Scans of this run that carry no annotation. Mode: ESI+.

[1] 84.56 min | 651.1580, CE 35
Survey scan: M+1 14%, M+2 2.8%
mass	RelativeIntensity
271.1590	100.0
403.2117	2.0
433.2230	4.2
475.1624	3.6
519.2305	70.6
565.1930	3.5
632.7708	1.8
633.5679	1.5

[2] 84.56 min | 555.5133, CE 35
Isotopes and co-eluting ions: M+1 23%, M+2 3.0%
mass	RelativeIntensity
281.2446	1.8
423.4963	1.1
501.1968	1.0
519.6296	5.7
537.5528	100.0

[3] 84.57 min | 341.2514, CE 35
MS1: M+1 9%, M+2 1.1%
mass	RelativeIntensity
144.9808	3.8
163.1057	3.6
177.1171	5.6
209.1074	2.6
221.1518	11.1
245.2201	10.1
247.2245	2.5
249.2685	3.1
259.3170	2.6
263.2366	5.0
287.1574	2.7
307.2333	8.9
314.3833	3.6
325.3874	100.0

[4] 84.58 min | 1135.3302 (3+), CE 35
mass	RelativeIntensity
766.7090	44.0
828.4478	44.0
927.7230	34.0
1051.5192	90.6
1180.7466	38.9
1209.1930	63.2
1282.9031	77.2
1364.9680	100.0
1417.5540	37.5
1440.9700	51.9
1458.5328	40.0
1459.1556	81.1
1486.5840	51.5
1672.4176	34.5

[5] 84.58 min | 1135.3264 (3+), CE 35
mass	RelativeIntensity
488.7690	50.2
551.5988	36.4
613.2858	39.1
985.5457	39.0
986.5486	39.0
1020.9491	50.2
1051.4368	52.4
1091.9829	39.1
1115.3453	82.7
1116.9912	100.0
1185.8044	50.2
1283.2126	65.1
1417.2607	39.1
1486.3938	36.3

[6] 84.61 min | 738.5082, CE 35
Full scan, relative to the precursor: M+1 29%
mass	RelativeIntensity
597.5558	100.0
720.5540	1.1

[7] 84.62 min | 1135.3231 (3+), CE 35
mass	RelativeIntensity
552.5480	74.7
558.1320	42.3
659.1425	50.8
922.9989	46.7
954.0901	66.7
1031.0082	46.5
1080.0188	59.4
1107.2900	46.5
1117.6367	59.2
1209.7773	100.0
1282.7957	38.6
1364.9657	50.6
1458.7328	38.1
1773.1077	46.5

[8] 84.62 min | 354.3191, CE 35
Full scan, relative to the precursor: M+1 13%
mass	RelativeIntensity
129.0082	2.5
204.1996	1.4
286.3552	1.2
290.0051	1.2
295.1152	7.9
311.2939	1.2
313.3015	100.0
324.3281	1.1
331.0982	48.5
336.3300	21.7

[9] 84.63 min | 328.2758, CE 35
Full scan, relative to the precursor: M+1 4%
mass	RelativeIntensity
128.9628	4.2
143.0764	3.5
143.9945	3.8
155.0138	3.0
213.1133	5.1
228.2385	2.8
249.2662	4.2
250.2491	4.1
281.2295	3.4
282.3143	4.6
292.2957	3.6
299.0869	3.1
309.3856	27.2
310.2342	100.0

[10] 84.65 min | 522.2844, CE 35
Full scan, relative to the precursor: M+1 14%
mass	RelativeIntensity
184.0516	5.0
185.0475	2.9
267.1880	1.0
319.2746	1.1
337.3535	100.0
440.0820	2.8
503.4603	16.5
504.3411	10.8

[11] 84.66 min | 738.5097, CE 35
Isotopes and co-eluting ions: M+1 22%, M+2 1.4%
mass	RelativeIntensity
597.5616	100.0
702.5052	1.5
720.2202	1.9
720.8478	2.3

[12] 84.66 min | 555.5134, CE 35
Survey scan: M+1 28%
mass	RelativeIntensity
273.2105	1.2
396.2292	1.0
427.4092	1.0
446.4464	1.0
492.4940	1.1
508.9578	1.1
519.5590	7.8
527.3264	1.5
532.0554	1.2
536.9362	13.8
537.6454	100.0

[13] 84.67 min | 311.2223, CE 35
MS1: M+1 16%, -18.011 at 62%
mass	RelativeIntensity
129.0840	1.2
163.0185	1.2
181.0569	1.1
211.1506	2.3
237.0681	1.1
275.2773	6.5
283.2278	1.7
293.3136	100.0

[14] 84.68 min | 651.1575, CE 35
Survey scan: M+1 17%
mass	RelativeIntensity
224.9616	1.6
271.0928	100.0
272.0707	47.1
313.3004	2.7
433.1828	3.1
475.1095	4.2
476.3069	2.8
519.2166	62.5
520.3045	48.1
565.2385	7.2
566.3826	2.9
615.3161	2.1
633.4616	10.6
634.4647	4.2

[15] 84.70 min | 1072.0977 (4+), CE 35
mass	RelativeIntensity
409.3462	32.4
779.0800	17.4
908.8929	32.0
909.7405	100.0
1040.9576	15.3
1108.2715	10.5
1234.8020	70.9
1235.5719	41.8
1236.8042	24.4
1259.8584	13.1
1284.7078	10.0
1292.8461	95.0
1301.1233	10.2
1321.4531	17.7

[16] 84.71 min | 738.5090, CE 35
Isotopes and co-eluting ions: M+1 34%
mass	RelativeIntensity
335.3976	1.2
576.4521	1.6
597.5029	100.0
720.4891	4.0

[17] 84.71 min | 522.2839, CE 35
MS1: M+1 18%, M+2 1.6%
mass	RelativeIntensity
184.0252	7.1
267.3076	1.1
337.3459	100.0
347.0729	1.1
382.8478	2.1
388.9117	1.4
424.6517	1.3
437.3923	1.0
453.3555	1.1
465.7031	3.1
476.2846	1.7
503.4233	23.4
504.4463	23.0

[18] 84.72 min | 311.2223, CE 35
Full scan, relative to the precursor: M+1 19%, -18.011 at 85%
mass	RelativeIntensity
128.8941	2.1
211.0522	1.3
227.1295	1.2
237.0759	1.0
251.1846	1.3
253.2167	1.0
257.0915	1.6
265.0934	1.5
275.3260	7.0
283.1042	1.3
293.3126	100.0

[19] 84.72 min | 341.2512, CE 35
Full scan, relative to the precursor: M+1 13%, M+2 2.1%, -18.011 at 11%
mass	RelativeIntensity
108.9863	2.7
144.9773	3.0
163.1213	2.4
177.1469	2.7
209.2556	2.7
221.1129	8.2
245.1894	4.3
247.2142	3.7
248.3018	2.6
269.1276	2.9
307.3775	6.0
311.0308	2.5
315.2735	3.0
325.2732	100.0

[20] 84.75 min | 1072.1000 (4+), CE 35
mass	RelativeIntensity
409.3629	29.3
650.5939	20.3
908.6229	79.6
909.5493	77.5
1107.8083	19.2
1234.7837	82.2
1235.7596	44.7
1236.5934	17.6
1259.8029	44.6
1260.4329	19.3
1284.3934	16.8
1293.1707	100.0
1554.6879	17.8
1818.9791	28.7

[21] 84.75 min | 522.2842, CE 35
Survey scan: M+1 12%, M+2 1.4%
mass	RelativeIntensity
183.9922	7.1
191.0366	1.1
201.2093	1.1
245.2130	1.3
337.3956	100.0
417.6566	1.6
448.3034	2.2
456.3644	1.3
465.3918	1.1
466.5169	1.2
473.3957	1.3
503.4810	30.8
504.3106	23.3
504.9801	1.1

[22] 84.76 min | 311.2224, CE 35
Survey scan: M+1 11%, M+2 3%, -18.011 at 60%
mass	RelativeIntensity
110.9986	1.4
128.8776	2.3
211.2011	2.1
251.1797	1.5
253.2446	1.2
257.2466	1.6
269.2119	1.3
270.1658	1.8
275.1499	5.4
283.2541	2.1
293.2273	100.0

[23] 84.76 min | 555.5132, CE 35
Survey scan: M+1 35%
mass	RelativeIntensity
263.2775	1.5
281.3350	5.0
463.1623	1.1
481.4191	1.1
482.0828	1.3
501.5011	1.9
519.5283	7.0
527.3793	1.3
537.5955	100.0

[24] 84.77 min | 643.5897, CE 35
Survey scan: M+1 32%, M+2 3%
mass	RelativeIntensity
266.0843	14.9
541.9999	13.3
557.5822	22.1
562.4394	27.2
572.6946	17.8
585.7535	13.3
587.2707	14.2
594.3716	14.9
602.3729	15.2
607.8777	14.2
618.4414	16.1
621.3803	16.1
625.3958	100.0
634.1047	50.5

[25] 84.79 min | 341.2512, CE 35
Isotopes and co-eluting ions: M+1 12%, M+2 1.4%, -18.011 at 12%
mass	RelativeIntensity
108.9922	2.5
121.0202	4.9
135.0389	6.1
149.0940	3.8
151.0447	3.2
189.0616	2.4
217.1667	5.4
231.1257	4.5
245.2895	2.7
247.2881	9.1
257.1473	2.6
285.1864	2.4
305.3408	3.0
323.2548	100.0

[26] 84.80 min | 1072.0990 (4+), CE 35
mass	RelativeIntensity
409.4905	30.1
843.0284	26.1
909.1727	78.9
910.0723	16.1
1054.4446	23.6
1226.1810	20.9
1234.7120	52.4
1235.4705	33.0
1236.6782	21.6
1260.1554	41.2
1293.1304	100.0
1322.2233	34.9
1365.0724	16.7
1661.4449	14.0

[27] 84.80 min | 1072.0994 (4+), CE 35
mass	RelativeIntensity
409.2817	32.0
508.4302	18.5
845.2593	13.8
908.7457	21.8
909.4219	79.9
910.0508	54.6
1215.9856	15.3
1234.8164	100.0
1235.5591	54.7
1236.4341	18.5
1260.1848	44.8
1293.3970	56.6
1322.0057	19.7
1365.2892	15.1

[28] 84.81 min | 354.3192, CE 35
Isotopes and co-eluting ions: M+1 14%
mass	RelativeIntensity
129.0434	1.2
295.3044	5.2
313.2127	100.0
331.1215	43.0
336.2504	15.6

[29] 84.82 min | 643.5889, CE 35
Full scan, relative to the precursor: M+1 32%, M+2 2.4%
mass	RelativeIntensity
337.3687	27.6
369.1148	29.7
425.6914	41.9
469.5588	37.7
516.2360	63.7
551.3893	27.6
582.0368	31.2
593.5149	38.7
597.1492	65.7
600.1102	29.7
611.3143	27.6
625.1264	100.0
625.7991	97.8
634.1458	98.2

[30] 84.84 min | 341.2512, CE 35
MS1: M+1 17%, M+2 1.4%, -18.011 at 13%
mass	RelativeIntensity
121.0611	6.0
134.9916	7.0
149.0795	3.6
151.0872	3.2
163.0378	2.5
187.0093	2.4
217.1624	5.0
231.1303	5.3
245.1924	4.9
247.2454	9.2
299.2382	3.3
305.2868	3.6
312.9296	2.6
323.2996	100.0

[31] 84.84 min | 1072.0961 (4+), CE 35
mass	RelativeIntensity
409.3348	20.0
843.0532	8.5
845.5178	10.0
909.1388	30.5
909.8165	86.9
1234.9957	100.0
1235.8511	19.5
1236.7423	15.0
1248.9044	16.2
1260.6709	25.4
1293.2150	76.4
1293.9670	15.9
1301.5417	13.7
1322.3925	13.9

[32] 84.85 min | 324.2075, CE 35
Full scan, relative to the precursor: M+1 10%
mass	RelativeIntensity
212.2062	4.1
268.1304	100.0
305.3994	1.1

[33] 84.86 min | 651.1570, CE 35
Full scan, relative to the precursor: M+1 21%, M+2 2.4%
mass	RelativeIntensity
195.0742	1.4
271.1106	100.0
272.1268	32.7
404.2755	1.3
433.1003	3.5
434.1025	2.0
475.1916	1.3
502.3124	1.8
519.1691	56.7
520.1802	34.0
565.2001	5.8
566.2644	2.9
633.6537	6.7
634.6849	3.1

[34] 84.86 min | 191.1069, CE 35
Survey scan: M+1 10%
mass	RelativeIntensity
78.9581	3.7
90.9470	9.8
92.9799	5.6
104.9969	9.9
106.9725	8.2
116.9947	15.4
119.0119	5.8
121.0378	5.6
135.0500	10.5
145.0730	59.9
148.9941	20.4
155.0071	58.5
163.0522	48.3
172.9836	100.0

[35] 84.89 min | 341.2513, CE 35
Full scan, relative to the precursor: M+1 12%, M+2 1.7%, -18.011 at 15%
mass	RelativeIntensity
108.9939	2.4
120.9951	5.0
135.0779	6.9
149.0335	2.6
151.1422	2.0
172.9674	2.3
187.1001	2.4
217.1395	2.9
231.0485	3.3
243.2439	2.1
245.2413	4.4
299.1944	3.9
305.2289	5.3
323.3065	100.0

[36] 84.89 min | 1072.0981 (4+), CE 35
mass	RelativeIntensity
409.3774	19.8
843.0718	13.1
845.2758	13.5
908.5585	17.0
909.7294	100.0
1234.6791	46.1
1235.3748	69.7
1236.6437	29.7
1249.0110	11.1
1260.4027	43.6
1293.3704	51.7
1301.2593	18.4
1322.1271	10.7
1365.3656	10.9

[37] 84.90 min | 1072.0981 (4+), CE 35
mass	RelativeIntensity
426.9806	14.9
843.0781	22.5
845.5063	34.5
908.8124	57.5
909.6406	19.4
938.7728	15.0
1006.6929	16.3
1053.1719	16.1
1234.6246	35.7
1260.0369	100.0
1292.4546	42.4
1293.1440	35.8
1300.9231	17.7
1816.2223	17.0

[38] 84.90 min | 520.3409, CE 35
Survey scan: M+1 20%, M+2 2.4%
mass	RelativeIntensity
184.0381	36.8
195.8873	1.1
272.0159	5.6
422.3666	1.0
435.7391	1.8
445.4080	1.0
460.4633	2.3
484.4758	1.4
502.4683	100.0
511.8334	2.1

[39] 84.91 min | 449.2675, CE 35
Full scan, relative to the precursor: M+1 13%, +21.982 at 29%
mass	RelativeIntensity
181.0548	20.3
253.1090	26.0
263.2159	31.9
293.2975	12.4
313.3022	26.8
331.0776	12.5
337.1981	44.8
373.7601	11.4
417.0928	12.5
429.3423	17.8
430.3603	52.0
431.2849	100.0
432.6653	13.6
440.2831	22.7

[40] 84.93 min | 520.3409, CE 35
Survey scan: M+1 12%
mass	RelativeIntensity
184.0944	42.5
254.0902	1.8
259.2633	1.5
324.8311	1.2
360.3781	2.4
391.3434	1.1
393.0831	1.3
407.3130	1.4
483.9291	1.6
502.5198	100.0
503.3114	2.7
504.1324	1.4
511.7047	1.1

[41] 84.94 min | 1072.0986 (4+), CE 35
mass	RelativeIntensity
409.5423	23.0
895.6837	21.4
908.7332	33.7
909.5463	17.1
1035.6196	24.2
1234.8262	100.0
1235.5618	31.6
1239.4236	16.6
1259.5833	26.3
1265.5756	24.0
1292.4906	96.4
1293.1570	28.4
1306.8263	14.6
1478.7396	25.0

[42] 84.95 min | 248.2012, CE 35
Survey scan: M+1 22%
mass	RelativeIntensity
104.8809	47.4
108.9758	1.4
121.9295	100.0

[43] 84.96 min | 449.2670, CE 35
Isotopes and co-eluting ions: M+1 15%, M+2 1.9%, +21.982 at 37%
mass	RelativeIntensity
171.0540	10.6
171.8700	7.1
172.8218	11.7
273.1189	12.4
282.1738	8.8
287.1083	11.5
313.3462	24.2
391.1283	15.0
405.4246	22.9
407.4263	8.9
430.3777	24.7
431.2069	100.0
431.8195	20.7
440.0161	27.6

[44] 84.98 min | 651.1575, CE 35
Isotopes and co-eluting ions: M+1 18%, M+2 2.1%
mass	RelativeIntensity
271.0830	100.0
403.1485	2.0
433.1069	5.3
475.2039	2.7
519.2454	68.5
565.1582	4.6
607.3358	1.4
632.8358	2.3
633.5682	1.3

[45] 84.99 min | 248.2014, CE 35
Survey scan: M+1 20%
mass	RelativeIntensity
104.9674	47.0
108.9442	1.1
121.9424	100.0

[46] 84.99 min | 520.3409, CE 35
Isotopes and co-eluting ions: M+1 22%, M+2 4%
mass	RelativeIntensity
158.1866	1.2
184.0449	27.7
271.1412	2.8
272.0857	5.1
298.9188	1.2
381.0489	1.4
425.0905	1.2
468.9599	1.0
475.4448	1.8
490.9599	1.2
502.4343	100.0
503.5000	1.5

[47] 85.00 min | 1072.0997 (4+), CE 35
mass	RelativeIntensity
508.5499	16.8
719.6130	13.9
745.8328	20.0
844.1377	18.3
908.9293	75.5
909.5717	64.0
950.7715	13.0
1001.0177	20.8
1101.7188	18.3
1212.1492	30.8
1227.5005	13.2
1234.8518	100.0
1236.3679	38.3
1292.7639	63.7

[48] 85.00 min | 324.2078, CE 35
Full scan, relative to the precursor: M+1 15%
mass	RelativeIntensity
212.1324	3.3
268.1289	100.0
305.2525	1.2

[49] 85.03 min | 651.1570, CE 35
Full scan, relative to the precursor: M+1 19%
mass	RelativeIntensity
271.1855	100.0
403.2780	2.2
433.1824	6.3
475.2350	2.8
501.2770	1.5
519.1450	67.3
565.2578	4.4
606.9891	2.3
632.4958	2.7
633.2736	1.5

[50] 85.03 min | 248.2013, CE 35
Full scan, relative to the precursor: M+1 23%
mass	RelativeIntensity
104.9100	49.7
109.0419	1.4
122.0285	100.0

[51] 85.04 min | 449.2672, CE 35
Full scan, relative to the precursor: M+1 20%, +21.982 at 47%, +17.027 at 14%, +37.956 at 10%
mass	RelativeIntensity
168.9323	8.6
283.2828	14.3
313.3100	14.2
337.1441	36.1
357.3259	8.6
371.6653	14.3
375.8811	12.8
391.3784	33.0
406.0913	14.9
410.0083	14.9
413.4597	19.9
430.6546	8.6
431.3606	100.0
434.2488	8.6

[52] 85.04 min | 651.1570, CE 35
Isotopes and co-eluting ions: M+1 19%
mass	RelativeIntensity
202.9879	1.8
271.0618	100.0
272.0767	24.9
327.0261	2.1
403.1140	5.4
433.1664	3.3
434.0797	2.6
474.9301	3.4
519.1180	69.9
520.2166	34.5
565.0514	2.4
566.0259	4.1
633.5560	8.1
634.3787	3.1

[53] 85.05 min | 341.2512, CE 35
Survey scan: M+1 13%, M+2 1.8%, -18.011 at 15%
mass	RelativeIntensity
123.1062	2.1
145.0485	2.7
163.1109	3.4
176.8657	3.0
209.1523	2.6
221.1959	11.2
237.2070	2.1
245.2581	3.3
249.2353	2.9
263.2756	5.6
287.2953	2.0
307.2727	9.1
324.3923	24.8
325.2733	100.0

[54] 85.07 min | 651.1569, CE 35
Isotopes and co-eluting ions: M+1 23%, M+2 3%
mass	RelativeIntensity
271.1286	100.0
313.2620	2.2
403.1594	2.5
433.1468	5.9
475.1259	3.9
501.2339	3.0
519.1352	70.6
565.2059	5.5
570.5298	1.2
632.3929	2.3
633.3194	4.2

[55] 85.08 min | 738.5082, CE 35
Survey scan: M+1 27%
mass	RelativeIntensity
597.6161	100.0
672.0081	1.5
678.5058	1.1
680.4478	1.3
702.5219	2.6
719.5770	2.2
720.8804	3.9

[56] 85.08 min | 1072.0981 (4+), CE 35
mass	RelativeIntensity
409.3953	26.1
843.0083	8.5
845.1359	19.4
846.0269	7.0
895.5990	8.0
909.4166	50.3
910.1780	39.6
1235.1459	77.7
1235.9674	25.2
1236.8374	7.9
1260.1108	25.1
1293.3809	100.0
1301.4626	8.3
1322.4375	15.0

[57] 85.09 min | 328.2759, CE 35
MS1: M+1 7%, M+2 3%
mass	RelativeIntensity
116.9291	2.0
128.9686	2.5
142.9628	3.5
155.0739	2.3
213.2091	6.4
214.1904	7.6
227.2435	2.3
228.0674	3.9
249.2884	6.8
250.2771	5.7
269.2301	2.1
281.1302	2.4
282.2521	5.9
310.2566	100.0

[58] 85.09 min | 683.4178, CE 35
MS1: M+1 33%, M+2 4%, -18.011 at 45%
mass	RelativeIntensity
211.1982	11.8
239.1590	10.2
302.2360	13.8
330.1745	10.5
369.2765	10.0
419.3754	11.3
478.3811	11.1
541.8608	10.7
551.3509	21.6
570.8404	14.7
637.1581	16.6
664.5797	31.3
665.3941	100.0
666.7599	23.3

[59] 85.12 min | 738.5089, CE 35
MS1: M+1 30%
mass	RelativeIntensity
590.4426	1.3
597.6318	100.0
715.7851	1.1
720.4415	5.9

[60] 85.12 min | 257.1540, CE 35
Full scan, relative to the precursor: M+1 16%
mass	RelativeIntensity
104.9536	34.4
116.9845	30.0
130.9911	66.2
141.0279	68.2
144.9715	68.8
155.0863	52.3
159.0662	58.8
161.1023	25.9
169.0237	84.4
171.9912	100.0
173.0356	52.9
187.0924	35.3
229.2299	28.1
239.0535	41.4

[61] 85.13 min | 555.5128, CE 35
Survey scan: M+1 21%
mass	RelativeIntensity
299.3204	1.4
395.1663	1.2
412.4554	1.3
519.6669	7.0
536.7927	13.0
537.5773	100.0
538.5957	1.5

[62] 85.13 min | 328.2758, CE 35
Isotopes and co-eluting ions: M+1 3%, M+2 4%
mass	RelativeIntensity
128.8997	5.3
140.8461	1.8
143.0587	2.0
144.0230	3.3
156.0371	2.9
170.0521	3.3
213.1531	4.9
227.1534	2.1
228.1854	2.7
250.3156	2.4
269.0310	1.9
282.2526	7.5
292.2883	2.9
310.2793	100.0

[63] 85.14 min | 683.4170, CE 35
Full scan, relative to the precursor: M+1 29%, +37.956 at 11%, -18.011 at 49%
mass	RelativeIntensity
301.0504	8.7
302.3267	11.5
303.2234	23.9
309.2662	6.2
349.3143	10.3
359.1000	7.4
511.1396	8.6
525.5807	6.2
551.2120	28.3
617.5051	6.2
641.6257	9.4
649.4384	7.5
665.2414	100.0
666.0222	20.5

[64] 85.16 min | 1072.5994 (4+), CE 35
mass	RelativeIntensity
409.4199	21.4
722.2856	10.0
909.4900	73.1
1025.0415	10.0
1170.1245	14.3
1234.8553	100.0
1236.1993	12.3
1249.9694	24.5
1259.9648	19.5
1293.1539	78.0
1301.3500	14.8
1322.0013	10.5
1520.9937	11.7
1819.0677	10.8

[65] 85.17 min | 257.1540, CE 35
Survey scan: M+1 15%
mass	RelativeIntensity
104.8863	29.2
117.0032	26.4
128.9888	21.4
130.9081	53.1
141.0244	49.6
144.9974	45.0
155.0900	39.1
159.0159	47.7
161.0250	27.2
168.9501	68.4
171.9314	100.0
173.0598	48.6
187.0858	29.0
229.2119	20.0

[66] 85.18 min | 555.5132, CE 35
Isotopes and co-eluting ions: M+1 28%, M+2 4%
mass	RelativeIntensity
281.3130	4.9
317.2599	1.1
355.2427	1.1
413.3966	1.3
519.4075	10.7
520.2994	1.0
532.0248	1.1
537.0845	33.7
537.7072	100.0
546.1600	2.1

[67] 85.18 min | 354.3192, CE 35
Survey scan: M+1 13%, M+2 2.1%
mass	RelativeIntensity
110.9414	1.5
272.2011	1.4
295.2092	8.8
313.2657	100.0
316.7375	1.2
331.1458	49.0
333.1379	1.1
336.3327	16.8

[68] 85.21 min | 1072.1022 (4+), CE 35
mass	RelativeIntensity
409.3255	32.9
773.4519	12.8
843.0170	10.8
845.5999	9.4
908.4247	19.6
909.5448	40.2
936.6405	8.7
1107.8149	12.3
1225.8813	19.9
1234.9602	100.0
1236.1423	40.4
1260.0347	10.7
1292.9542	59.0
1321.9301	13.1

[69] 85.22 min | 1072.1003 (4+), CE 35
mass	RelativeIntensity
409.3757	25.9
843.4926	18.7
845.5950	19.1
909.6530	100.0
910.4934	13.9
1234.6843	35.6
1235.4084	69.0
1236.4771	11.5
1249.1116	10.8
1260.4824	32.3
1293.4492	79.1
1322.4659	16.2
1365.8218	13.1
1538.7120	9.6

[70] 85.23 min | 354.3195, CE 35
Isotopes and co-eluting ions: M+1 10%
mass	RelativeIntensity
191.0987	1.2
295.2178	6.8
313.2165	100.0
331.2375	47.5
336.3757	14.0

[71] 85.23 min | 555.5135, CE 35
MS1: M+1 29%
mass	RelativeIntensity
519.4835	4.6
537.5656	100.0

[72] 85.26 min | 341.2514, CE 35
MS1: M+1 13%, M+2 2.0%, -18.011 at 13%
mass	RelativeIntensity
120.9808	5.2
135.0900	8.1
149.0636	2.8
157.0384	2.0
168.9842	1.8
187.1265	2.6
191.1142	2.2
205.1974	2.6
231.1398	5.6
245.1962	2.9
247.2173	8.7
259.1529	1.7
299.2631	3.5
323.2366	100.0

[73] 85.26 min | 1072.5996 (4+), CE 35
mass	RelativeIntensity
409.3568	8.8
579.2910	5.8
779.1163	6.4
843.1445	8.1
845.4146	13.6
909.5164	45.2
964.5768	6.1
1053.4697	8.6
1107.5024	5.7
1234.8242	72.3
1236.8116	11.7
1278.0684	6.2
1293.1191	100.0
1538.9794	7.1

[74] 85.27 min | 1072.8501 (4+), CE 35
mass	RelativeIntensity
409.3684	24.5
845.7305	11.6
895.5398	10.4
909.6229	74.7
1007.1222	11.2
1108.0193	8.9
1234.9819	100.0
1236.1603	10.6
1236.9379	11.2
1260.0686	43.1
1293.2898	90.8
1301.2651	10.5
1322.7677	10.3
1503.0997	12.0

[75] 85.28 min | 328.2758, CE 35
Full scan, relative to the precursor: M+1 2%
mass	RelativeIntensity
94.9036	2.8
129.0053	5.1
155.0477	2.7
157.9652	2.9
213.1489	3.8
214.2153	3.0
227.9823	3.3
250.2442	9.3
282.2291	5.2
287.1125	2.9
292.2113	4.2
297.2123	2.5
309.2196	35.3
310.2236	100.0

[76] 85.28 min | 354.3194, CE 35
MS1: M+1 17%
mass	RelativeIntensity
128.8954	1.7
204.1324	1.7
295.2440	7.5
313.2365	100.0
331.0958	36.9
336.3396	10.3

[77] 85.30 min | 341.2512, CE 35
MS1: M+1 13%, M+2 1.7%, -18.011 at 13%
mass	RelativeIntensity
109.0401	1.4
121.0083	5.0
135.0610	4.8
143.0304	1.5
149.0379	3.4
157.0482	1.5
163.0992	1.5
173.0663	2.4
187.0971	1.5
231.1336	3.6
247.2572	9.1
299.2085	3.9
305.2805	4.6
323.2717	100.0

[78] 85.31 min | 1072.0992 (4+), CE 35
mass	RelativeIntensity
409.3477	23.0
845.3199	16.3
900.8063	12.3
908.8252	10.7
909.4358	48.7
910.1077	46.2
1235.0229	99.5
1236.0171	36.6
1260.1262	43.8
1260.8171	10.8
1293.1743	100.0
1296.3693	11.3
1322.3506	19.5
1503.1971	13.8

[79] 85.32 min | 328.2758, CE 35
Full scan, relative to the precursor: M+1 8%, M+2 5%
mass	RelativeIntensity
96.9929	3.0
111.0355	3.3
128.9428	3.8
143.0018	3.9
144.0699	3.2
213.1841	5.3
227.0559	3.6
250.2411	4.8
282.2767	5.6
292.2855	4.5
300.1888	3.3
309.2567	34.3
310.2019	100.0
311.1012	3.0

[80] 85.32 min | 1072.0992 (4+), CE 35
mass	RelativeIntensity
409.4008	11.0
779.0663	8.2
843.1204	10.8
845.3668	12.4
909.7478	92.2
910.6464	15.7
1108.0896	9.3
1235.1606	100.0
1236.4598	18.6
1237.2933	8.9
1260.1963	26.8
1293.1466	40.1
1293.8113	29.7
1322.3500	15.4

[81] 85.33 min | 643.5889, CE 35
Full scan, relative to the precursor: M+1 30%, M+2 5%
mass	RelativeIntensity
273.1340	12.0
289.1585	7.6
346.3351	12.5
416.9897	10.7
437.4512	15.8
493.5402	11.2
516.4765	12.7
548.1440	6.9
576.4078	10.8
579.6844	15.0
589.2897	16.3
607.3770	13.7
625.4179	100.0
626.2346	38.4

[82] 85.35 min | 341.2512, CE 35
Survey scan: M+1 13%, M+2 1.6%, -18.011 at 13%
mass	RelativeIntensity
121.0405	4.2
135.0548	5.1
149.0667	2.3
151.0007	1.8
173.1182	2.0
183.0211	1.9
187.0110	2.0
231.0860	6.2
245.2766	2.3
247.2698	8.6
299.3028	3.4
305.3006	3.5
312.9703	2.0
323.2495	100.0

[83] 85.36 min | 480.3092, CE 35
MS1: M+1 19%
mass	RelativeIntensity
229.0923	1.0
258.0587	1.7
305.2356	1.2
315.1608	1.5
333.2526	1.3
334.3552	1.2
339.3984	47.8
383.2425	1.2
419.2195	4.0
437.0752	1.5
449.6912	1.7
462.2815	100.0
463.4970	1.5

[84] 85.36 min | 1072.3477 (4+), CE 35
mass	RelativeIntensity
778.9841	27.6
806.4440	12.0
836.1307	15.3
843.3337	18.5
899.4805	25.6
908.4623	22.5
909.3977	53.6
1040.6335	12.7
1234.7200	72.1
1235.8320	25.9
1248.7534	38.0
1292.8511	100.0
1322.1844	18.5
1819.8284	11.8

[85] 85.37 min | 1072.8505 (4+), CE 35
mass	RelativeIntensity
409.3490	11.2
778.7882	17.3
842.9547	12.6
845.6870	11.4
895.8530	8.7
909.0245	42.7
909.7988	50.7
1108.0559	12.3
1235.0031	100.0
1235.9272	15.8
1260.5981	14.2
1293.3906	68.8
1322.0028	8.8
1392.3744	8.6

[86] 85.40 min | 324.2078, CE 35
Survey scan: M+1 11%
mass	RelativeIntensity
212.1085	3.6
268.1267	100.0

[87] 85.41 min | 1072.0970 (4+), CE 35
mass	RelativeIntensity
508.4450	15.9
778.8514	18.9
843.0498	25.6
908.4563	66.0
909.2944	100.0
1030.5468	16.2
1195.1221	18.1
1216.7966	17.8
1234.8253	52.7
1259.1222	20.2
1292.9753	45.1
1293.6953	17.0
1301.4404	21.7
1367.2642	17.3

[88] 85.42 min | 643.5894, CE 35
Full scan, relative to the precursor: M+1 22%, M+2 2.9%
mass	RelativeIntensity
330.2385	35.2
405.1901	47.8
406.8113	75.6
431.7124	62.0
439.1556	45.3
444.2476	35.2
448.0392	35.1
480.8232	45.3
569.3246	30.4
602.1585	32.7
615.8079	37.9
621.0023	75.9
625.3955	100.0
634.2081	45.2

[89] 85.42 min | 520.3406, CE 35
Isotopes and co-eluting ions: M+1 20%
mass	RelativeIntensity
149.0995	1.4
165.0810	1.6
184.0085	30.9
272.0109	1.8
325.1373	2.4
348.3647	2.6
356.4056	2.5
377.4651	1.6
438.7896	1.7
479.2629	2.5
485.4097	1.5
489.4241	3.2
502.4048	100.0
503.2171	1.6

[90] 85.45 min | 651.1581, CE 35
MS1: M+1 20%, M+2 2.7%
mass	RelativeIntensity
271.1293	100.0
403.1860	1.6
433.1973	3.3
475.1832	4.0
501.2067	2.1
519.1835	66.6
565.1618	5.2
632.7715	2.1
633.4268	2.7

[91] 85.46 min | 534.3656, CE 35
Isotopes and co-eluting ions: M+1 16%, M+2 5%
mass	RelativeIntensity
168.8647	13.2
227.0600	16.5
340.2520	16.4
356.2838	8.8
447.5311	9.9
473.4072	28.7
492.4532	17.6
498.5541	11.1
516.4184	100.0
517.3455	12.1
519.4035	13.2

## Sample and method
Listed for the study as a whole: Petroselinum crispum, blank sample
Mass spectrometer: LTQ-FT (Thermo Fisher Scientific)
Run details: treatment: cultivation shelf grown, 34S labeled; organism: Petroselinum crispum; tissue: shoot; cultivar: Paramount
Data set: LC-MS analysis of parsley
